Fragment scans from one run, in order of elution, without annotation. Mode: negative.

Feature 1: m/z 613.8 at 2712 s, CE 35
peak_mz	Height
321.0	439
357.2	151
523.8	160
528.9	332
567.4	959
568.0	905
578.4	1000
581.7	949
590.9	794
596.3	617

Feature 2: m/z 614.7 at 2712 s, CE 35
peak_mz	Height
333.0	316
357.0	439
546.9	556
548.7	554
557.4	380
568.2	614
569.3	914
588.8	427
597.1	1000
606.4	326

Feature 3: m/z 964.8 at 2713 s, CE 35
peak_mz	Height
549.2	189
637.4	88
876.3	1000
928.2	133
941.3	57
945.5	344
946.7	609

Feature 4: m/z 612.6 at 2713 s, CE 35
peak_mz	Height
338.9	252
540.8	113
548.8	198
551.7	229
566.9	1000
568.2	175
569.4	187
594.7	891
595.4	231
612.9	160

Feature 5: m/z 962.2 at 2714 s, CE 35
peak_mz	Height
794.1	1000
885.0	628
934.3	524
944.6	568
946.1	420
954.1	454
962.4	778

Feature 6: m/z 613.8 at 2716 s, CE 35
peak_mz	Height
474.2	120
492.3	133
504.0	273
556.9	113
567.1	1000
568.1	555
569.3	321
579.9	117
591.2	787
595.5	365

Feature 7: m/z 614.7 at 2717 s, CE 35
peak_mz	Height
453.1	185
460.7	481
522.0	480
546.8	289
568.1	370
569.0	749
570.8	451
596.8	1000
597.5	500
599.8	192

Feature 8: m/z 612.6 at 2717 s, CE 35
peak_mz	Height
413.5	140
520.2	163
531.7	551
566.3	178
567.1	587
576.4	597
581.2	746
585.6	240
594.6	1000
604.1	628

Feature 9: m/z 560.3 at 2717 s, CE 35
peak_mz	Height
496.3	280
498.0	443
498.7	244
513.7	1000
514.9	379
523.6	810
524.4	406
541.8	279
542.9	496
551.0	582

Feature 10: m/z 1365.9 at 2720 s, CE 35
peak_mz	Height
1205.7	304
1329.2	709
1359.4	1000

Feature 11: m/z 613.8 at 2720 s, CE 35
peak_mz	Height
487.9	365
501.8	152
524.1	353
540.1	169
544.8	158
554.9	235
567.8	415
577.5	1000
582.0	220
613.6	159

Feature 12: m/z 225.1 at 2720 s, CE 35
peak_mz	Height
181.1	24
207.0	1000
209.0	65

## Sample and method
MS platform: LTQ-FT (Thermo Fisher Scientific)
This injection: blank or medium control
Project: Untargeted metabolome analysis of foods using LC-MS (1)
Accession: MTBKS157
